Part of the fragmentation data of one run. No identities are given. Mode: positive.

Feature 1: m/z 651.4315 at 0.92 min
> peak_mz:70.065; rel:52.4
> peak_mz:87.042; rel:48.2
> peak_mz:89.062; rel:100.0
> peak_mz:113.095; rel:54.4
> peak_mz:133.086; rel:28.9
> peak_mz:181.086; rel:21.4
> peak_mz:184.073; rel:23.6
> peak_mz:201.163; rel:22.7
> peak_mz:308.157; rel:24.8
> peak_mz:551.845; rel:23.6

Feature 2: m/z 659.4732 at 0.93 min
> peak_mz:89.057; rel:28.7
> peak_mz:111.116; rel:16.7
> peak_mz:133.084; rel:100.0
> peak_mz:183.171; rel:84.2
> peak_mz:229.217; rel:24.3
> peak_mz:283.180; rel:16.7
> peak_mz:369.278; rel:27.5
> peak_mz:371.226; rel:20.0
> peak_mz:415.252; rel:24.6
> peak_mz:459.283; rel:37.2

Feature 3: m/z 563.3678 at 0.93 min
> peak_mz:89.059; rel:100.0
> peak_mz:133.085; rel:74.5
> peak_mz:165.093; rel:23.3
> peak_mz:167.105; rel:46.7
> peak_mz:177.109; rel:57.7
> peak_mz:184.071; rel:24.5
> peak_mz:186.085; rel:38.4
> peak_mz:223.153; rel:41.2
> peak_mz:265.177; rel:23.9
> peak_mz:547.346; rel:37.6

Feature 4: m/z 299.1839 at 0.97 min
> peak_mz:59.049; rel:40.6
> peak_mz:105.072; rel:71.4
> peak_mz:128.061; rel:79.2
> peak_mz:130.080; rel:26.8
> peak_mz:133.064; rel:49.9
> peak_mz:137.058; rel:73.7
> peak_mz:154.081; rel:5.2
> peak_mz:185.119; rel:100.0

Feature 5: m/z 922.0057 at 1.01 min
> peak_mz:101.969; rel:8.8
> peak_mz:186.078; rel:9.0
> peak_mz:434.921; rel:9.1
> peak_mz:453.952; rel:9.3
> peak_mz:565.958; rel:7.0
> peak_mz:678.976; rel:7.1
> peak_mz:762.577; rel:9.1
> peak_mz:789.987; rel:6.2
> peak_mz:914.467; rel:13.5
> peak_mz:922.009; rel:100.0

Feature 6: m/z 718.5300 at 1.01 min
> peak_mz:133.087; rel:87.4
> peak_mz:177.112; rel:62.1
> peak_mz:184.073; rel:41.7
> peak_mz:221.141; rel:27.2
> peak_mz:295.127; rel:35.5
> peak_mz:460.284; rel:40.8
> peak_mz:503.308; rel:100.0
> peak_mz:504.304; rel:26.1
> peak_mz:591.354; rel:35.7
> peak_mz:718.525; rel:56.9

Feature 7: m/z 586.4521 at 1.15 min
> peak_mz:69.069; rel:74.9
> peak_mz:71.088; rel:31.4
> peak_mz:73.066; rel:36.1
> peak_mz:89.059; rel:100.0
> peak_mz:90.061; rel:40.5
> peak_mz:91.053; rel:74.8
> peak_mz:171.081; rel:68.8
> peak_mz:184.074; rel:48.1
> peak_mz:211.133; rel:30.5
> peak_mz:431.999; rel:29.1

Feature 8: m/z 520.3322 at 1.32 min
> peak_mz:73.026; rel:37.0
> peak_mz:89.058; rel:100.0
> peak_mz:99.034; rel:27.8
> peak_mz:123.078; rel:42.2
> peak_mz:155.083; rel:12.0
> peak_mz:184.076; rel:30.1
> peak_mz:253.100; rel:31.2
> peak_mz:293.082; rel:26.9
> peak_mz:387.249; rel:38.5
> peak_mz:411.053; rel:24.0

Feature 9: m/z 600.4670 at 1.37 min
> peak_mz:89.060; rel:100.0
> peak_mz:101.059; rel:51.7
> peak_mz:114.091; rel:60.6
> peak_mz:184.072; rel:82.2
> peak_mz:240.147; rel:53.3
> peak_mz:305.210; rel:35.8
> peak_mz:371.227; rel:86.5
> peak_mz:372.229; rel:63.9
> peak_mz:415.254; rel:37.1
> peak_mz:566.439; rel:37.4

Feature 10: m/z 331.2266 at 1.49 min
> peak_mz:145.099; rel:78.7
> peak_mz:163.074; rel:100.0
> peak_mz:183.113; rel:95.9
> peak_mz:193.120; rel:85.4
> peak_mz:211.147; rel:85.3
> peak_mz:217.124; rel:58.7
> peak_mz:242.245; rel:97.0
> peak_mz:262.153; rel:72.6
> peak_mz:290.157; rel:63.7
> peak_mz:299.201; rel:53.7

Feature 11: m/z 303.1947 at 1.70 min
> peak_mz:71.049; rel:78.4
> peak_mz:109.100; rel:76.8
> peak_mz:121.100; rel:100.0
> peak_mz:133.100; rel:50.3
> peak_mz:161.060; rel:76.0
> peak_mz:201.163; rel:48.5
> peak_mz:227.106; rel:44.4
> peak_mz:228.890; rel:91.9
> peak_mz:244.852; rel:50.7
> peak_mz:256.851; rel:45.0

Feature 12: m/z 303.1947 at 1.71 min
> peak_mz:71.050; rel:96.1
> peak_mz:83.049; rel:98.4
> peak_mz:84.960; rel:98.8
> peak_mz:94.040; rel:100.0
> peak_mz:97.064; rel:45.2
> peak_mz:109.066; rel:29.0
> peak_mz:144.090; rel:80.2
> peak_mz:154.893; rel:40.2
> peak_mz:213.123; rel:63.3
> peak_mz:248.144; rel:86.3

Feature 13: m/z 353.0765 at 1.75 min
> peak_mz:59.048; rel:40.1
> peak_mz:71.049; rel:38.1
> peak_mz:105.069; rel:100.0
> peak_mz:149.097; rel:34.2
> peak_mz:156.093; rel:35.9
> peak_mz:166.076; rel:83.6
> peak_mz:182.967; rel:67.4
> peak_mz:190.848; rel:77.9
> peak_mz:220.870; rel:43.5
> peak_mz:266.790; rel:54.2

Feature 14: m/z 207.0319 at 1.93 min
> peak_mz:74.050; rel:12.5
> peak_mz:92.948; rel:12.1
> peak_mz:95.087; rel:11.7
> peak_mz:107.048; rel:15.9
> peak_mz:113.018; rel:21.9
> peak_mz:142.916; rel:21.2
> peak_mz:181.104; rel:14.9
> peak_mz:191.001; rel:72.8
> peak_mz:192.001; rel:21.5
> peak_mz:207.032; rel:100.0

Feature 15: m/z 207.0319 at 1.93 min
> peak_mz:57.935; rel:49.6
> peak_mz:61.009; rel:100.0
> peak_mz:62.982; rel:56.7
> peak_mz:71.031; rel:79.2
> peak_mz:75.023; rel:46.4
> peak_mz:77.040; rel:65.9
> peak_mz:86.971; rel:77.0
> peak_mz:88.949; rel:79.8
> peak_mz:90.945; rel:67.3
> peak_mz:96.914; rel:52.1

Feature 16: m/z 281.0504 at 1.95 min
> peak_mz:61.026; rel:20.2
> peak_mz:89.061; rel:34.7
> peak_mz:137.128; rel:9.3
> peak_mz:179.087; rel:13.7
> peak_mz:238.918; rel:10.4
> peak_mz:248.986; rel:9.1
> peak_mz:265.019; rel:100.0
> peak_mz:266.022; rel:12.9
> peak_mz:267.017; rel:16.2
> peak_mz:281.050; rel:39.7

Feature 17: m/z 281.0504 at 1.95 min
> peak_mz:73.047; rel:100.0
> peak_mz:81.034; rel:25.5
> peak_mz:164.938; rel:21.3
> peak_mz:177.971; rel:24.8
> peak_mz:205.018; rel:40.5
> peak_mz:207.030; rel:18.8
> peak_mz:208.030; rel:19.5
> peak_mz:231.204; rel:23.8
> peak_mz:248.988; rel:63.7
> peak_mz:252.073; rel:26.3

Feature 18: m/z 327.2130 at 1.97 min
> peak_mz:89.061; rel:54.3
> peak_mz:135.079; rel:19.2
> peak_mz:159.115; rel:31.6
> peak_mz:253.189; rel:43.6
> peak_mz:257.175; rel:22.2
> peak_mz:268.299; rel:30.5
> peak_mz:281.190; rel:15.2
> peak_mz:310.308; rel:25.1
> peak_mz:320.044; rel:14.7
> peak_mz:327.214; rel:100.0

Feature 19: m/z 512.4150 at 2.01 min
> peak_mz:57.069; rel:26.8
> peak_mz:71.086; rel:49.5
> peak_mz:73.063; rel:39.2
> peak_mz:89.061; rel:44.6
> peak_mz:121.027; rel:36.0
> peak_mz:133.084; rel:100.0
> peak_mz:177.111; rel:40.1
> peak_mz:184.070; rel:51.6
> peak_mz:312.097; rel:26.5
> peak_mz:365.114; rel:33.0

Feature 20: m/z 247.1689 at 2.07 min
> peak_mz:71.048; rel:14.1
> peak_mz:133.100; rel:12.7
> peak_mz:155.084; rel:25.5
> peak_mz:159.081; rel:13.4
> peak_mz:160.088; rel:16.5
> peak_mz:187.108; rel:12.2
> peak_mz:189.130; rel:24.4
> peak_mz:215.141; rel:13.9
> peak_mz:222.918; rel:16.2
> peak_mz:247.167; rel:100.0

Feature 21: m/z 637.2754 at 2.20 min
> peak_mz:184.073; rel:30.1
> peak_mz:273.107; rel:17.3
> peak_mz:338.234; rel:50.2
> peak_mz:415.211; rel:18.3
> peak_mz:581.332; rel:15.4
> peak_mz:585.241; rel:28.5
> peak_mz:586.243; rel:29.1
> peak_mz:593.011; rel:24.4
> peak_mz:619.335; rel:49.5
> peak_mz:637.276; rel:100.0

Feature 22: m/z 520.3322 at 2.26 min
> peak_mz:89.060; rel:88.0
> peak_mz:133.084; rel:100.0
> peak_mz:134.089; rel:18.8
> peak_mz:184.075; rel:55.9
> peak_mz:275.161; rel:16.8
> peak_mz:371.225; rel:17.9
> peak_mz:407.219; rel:17.3
> peak_mz:441.798; rel:56.6
> peak_mz:459.275; rel:15.8
> peak_mz:503.299; rel:11.6

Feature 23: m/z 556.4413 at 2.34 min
> peak_mz:57.070; rel:93.6
> peak_mz:86.095; rel:100.0
> peak_mz:87.044; rel:67.2
> peak_mz:96.087; rel:40.3
> peak_mz:172.859; rel:49.7
> peak_mz:184.071; rel:37.3
> peak_mz:199.111; rel:41.9
> peak_mz:336.811; rel:57.1

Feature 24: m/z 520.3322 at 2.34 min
> peak_mz:85.100; rel:39.9
> peak_mz:87.044; rel:94.2
> peak_mz:90.062; rel:16.8
> peak_mz:173.037; rel:57.8
> peak_mz:173.097; rel:27.4
> peak_mz:184.073; rel:100.0
> peak_mz:220.124; rel:45.8
> peak_mz:367.804; rel:40.5
> peak_mz:401.094; rel:41.8
> peak_mz:403.191; rel:38.5

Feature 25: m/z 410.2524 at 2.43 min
> peak_mz:74.058; rel:18.4
> peak_mz:107.048; rel:100.0
> peak_mz:108.053; rel:9.0
> peak_mz:163.110; rel:49.2
> peak_mz:164.113; rel:13.5
> peak_mz:243.178; rel:11.3
> peak_mz:263.090; rel:18.6
> peak_mz:281.101; rel:8.8
> peak_mz:311.846; rel:11.2
> peak_mz:364.866; rel:7.6

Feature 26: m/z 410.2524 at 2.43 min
> peak_mz:59.049; rel:6.4
> peak_mz:65.039; rel:4.6
> peak_mz:69.071; rel:13.1
> peak_mz:78.041; rel:5.9
> peak_mz:107.048; rel:100.0
> peak_mz:121.100; rel:8.1
> peak_mz:147.081; rel:27.4
> peak_mz:163.108; rel:7.4
> peak_mz:203.141; rel:5.0
> peak_mz:223.109; rel:6.3

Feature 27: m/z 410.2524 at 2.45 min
> peak_mz:95.047; rel:6.5
> peak_mz:107.048; rel:100.0
> peak_mz:163.112; rel:49.8
> peak_mz:164.114; rel:6.2
> peak_mz:263.092; rel:33.5
> peak_mz:264.095; rel:28.6
> peak_mz:264.115; rel:12.3
> peak_mz:265.093; rel:7.8
> peak_mz:281.101; rel:8.0
> peak_mz:319.908; rel:10.6

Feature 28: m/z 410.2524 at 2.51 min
> peak_mz:55.054; rel:40.3
> peak_mz:81.068; rel:55.1
> peak_mz:98.983; rel:48.1
> peak_mz:105.072; rel:41.1
> peak_mz:107.048; rel:100.0
> peak_mz:135.080; rel:48.5
> peak_mz:147.079; rel:35.1
> peak_mz:155.086; rel:44.3
> peak_mz:157.050; rel:71.4
> peak_mz:188.121; rel:43.3

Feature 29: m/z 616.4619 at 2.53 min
> peak_mz:57.071; rel:100.0
> peak_mz:73.066; rel:43.7
> peak_mz:85.099; rel:16.4
> peak_mz:87.046; rel:20.5
> peak_mz:89.057; rel:69.1
> peak_mz:137.096; rel:49.9
> peak_mz:184.074; rel:41.5
> peak_mz:239.086; rel:43.9
> peak_mz:450.752; rel:73.1
> peak_mz:507.690; rel:16.7

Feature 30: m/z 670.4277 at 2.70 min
> peak_mz:71.087; rel:11.9
> peak_mz:104.106; rel:9.4
> peak_mz:184.073; rel:100.0
> peak_mz:359.198; rel:4.4
> peak_mz:464.354; rel:7.4
> peak_mz:483.362; rel:6.4
> peak_mz:652.417; rel:8.7
> peak_mz:653.422; rel:15.1
> peak_mz:654.481; rel:10.4
> peak_mz:670.430; rel:56.9

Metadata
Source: Tunicata
MS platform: 6545 Q-TOF LC/MS
Preparation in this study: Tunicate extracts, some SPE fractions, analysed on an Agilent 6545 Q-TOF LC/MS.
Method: Agilent 6545 Q-TOF LC/MS
Material: tunicate
Project: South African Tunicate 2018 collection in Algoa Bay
